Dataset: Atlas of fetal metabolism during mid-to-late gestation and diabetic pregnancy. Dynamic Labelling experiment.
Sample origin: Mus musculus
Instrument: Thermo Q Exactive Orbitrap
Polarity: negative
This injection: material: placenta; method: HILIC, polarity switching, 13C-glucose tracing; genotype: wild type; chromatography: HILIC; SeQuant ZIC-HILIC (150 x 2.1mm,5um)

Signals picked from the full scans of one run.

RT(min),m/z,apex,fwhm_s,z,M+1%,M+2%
15.55,951.1839,4.6e4,17,-,-,-
15.55,922.1984,4.6e4,17,-,-,-
15.55,200.9562,4.5e4,63,-,-,-
15.55,792.2392,4.5e4,21,2,94,-
15.55,91.6375,4.5e4,20,-,-,-
15.55,204.9694,4.4e4,14,-,-,-
15.55,979.3390,4.4e4,21,-,-,-
15.55,392.8886,4.3e4,30,-,-,-
15.55,131.9665,4.0e4,14,-,-,-
15.55,296.9182,3.9e4,17,-,-,-
15.55,220.9521,3.9e4,17,-,-,-
15.55,637.2907,3.7e4,17,-,-,-
15.55,838.3879,3.7e4,17,3,88,-
15.55,149.9770,3.5e4,14,-,-,-
15.55,182.9874,3.5e4,20,-,-,-
15.55,975.1788,3.5e4,17,-,-,-
15.55,683.7712,3.4e4,14,-,-,-
15.55,789.7359,3.4e4,17,3,74,-
15.55,255.9419,3.4e4,14,-,-,-
15.55,240.9489,3.2e4,67,-,-,-
15.55,362.8900,3.1e4,17,-,-,-
15.55,305.9187,2.8e4,24,-,-,-
15.55,147.9614,2.7e4,14,-,-,-
15.55,648.1165,2.7e4,17,-,-,-
15.55,869.2151,2.6e4,21,-,-,-
15.55,760.7514,2.3e4,17,-,-,-
15.55,944.6854,2.2e4,17,-,-,-
15.55,771.2432,1.8e4,20,-,-,-
15.55,82.0852,1.8e4,17,-,-,-
15.55,239.0588,1.5e4,60,-,-,-
15.61,970.6790,1.5e5,27,1,16,-
15.61,666.2784,9.7e4,24,-,-,-
15.61,401.3684,9.4e4,27,-,-,-
15.61,739.2569,6.9e4,21,-,-,-
15.61,690.2734,5.4e4,21,-,-,-
15.61,134.9842,4.4e4,27,-,-,-
15.61,866.7169,2.5e4,17,-,-,-
15.61,122.9599,2.4e4,14,-,-,-
15.61,498.8522,2.3e4,34,-,-,-
15.61,81.9896,2.2e4,27,-,-,-
15.61,468.8537,1.4e4,43,-,-,-
15.61,103.0386,1.1e4,28,-,-,-
15.67,905.6880,7.2e4,10,-,-,-
15.67,885.6924,7.1e4,17,-,-,-
15.67,852.7064,7.0e4,10,-,-,-
15.67,865.3687,5.2e4,17,-,-,-
15.67,958.6711,4.0e4,27,-,-,-
15.67,900.6899,4.0e4,24,-,-,-
15.67,830.0479,3.3e4,20,-,-,-
15.67,694.7582,2.7e4,37,-,-,-
15.67,808.0572,2.3e4,20,-,-,-
15.67,800.7213,2.0e4,37,-,-,-
15.67,747.7393,1.9e4,47,-,-,-
15.73,840.6969,2.4e5,10,-,-,-
15.73,522.8043,2.2e5,10,-,-,-
15.73,734.7327,2.0e5,10,-,-,-
15.73,355.8717,1.9e5,10,-,-,-
15.73,375.8678,1.8e5,10,-,-,-
15.73,562.7967,1.6e5,10,-,-,-
15.73,668.7613,8.3e4,14,-,-,-
15.78,293.8980,1.4e5,14,-,-,-
15.78,253.9054,9.7e4,10,-,-,-
15.78,206.9103,7.7e4,14,-,-,-
15.78,187.9331,5.4e4,14,-,-,-
15.84,520.7283,1.5e5,10,-,-,-
15.84,344.8222,1.0e5,10,-,-,-
15.84,407.7910,8.3e4,10,-,-,-
15.84,325.8456,8.2e4,10,-,-,-
15.84,116.9526,3.1e4,20,-,-,-
15.90,200.9408,1.6e5,31,-,-,-
15.90,140.9382,6.5e4,27,-,-,-
15.90,756.5588,6.2e4,24,-,-,-
15.90,203.9072,5.1e4,27,-,-,-
15.90,161.9560,4.4e4,27,-,-,-
15.90,674.6127,3.5e4,24,-,-,-
15.90,301.8477,2.1e4,24,-,-,-
15.90,235.1328,2.1e4,187,-,-,-
15.90,158.9489,2.1e4,24,-,-,-
15.95,182.9301,2.6e5,27,-,-,-
15.95,285.8532,2.0e5,31,-,-,-
15.95,552.6761,1.5e5,24,-,-,-
15.95,341.8193,1.0e5,27,-,-,-
15.95,320.8426,9.3e4,31,-,-,-
15.95,423.7650,8.5e4,27,-,-,-
15.95,458.7544,6.3e4,27,-,-,-
15.95,479.7309,6.3e4,24,-,-,-
15.95,81.9687,5.6e4,27,-,-,-
15.95,141.9534,5.4e4,27,-,-,-
15.95,598.6644,4.8e4,24,-,-,-
15.95,896.4692,3.8e4,20,-,-,-
15.95,97.9635,3.7e4,20,-,-,-
15.95,343.8173,3.4e4,24,-,-,-
15.95,712.5635,3.4e4,13,-,-,-
15.95,144.9531,2.8e4,24,-,-,-
15.95,366.7935,2.8e4,13,-,-,-
15.95,222.0195,2.6e4,24,-,-,-
15.95,418.7609,2.3e4,24,-,-,-
15.95,460.7525,2.2e4,24,-,-,-
15.95,754.5521,2.2e4,13,-,-,-
15.95,755.5548,2.2e4,13,-,-,-
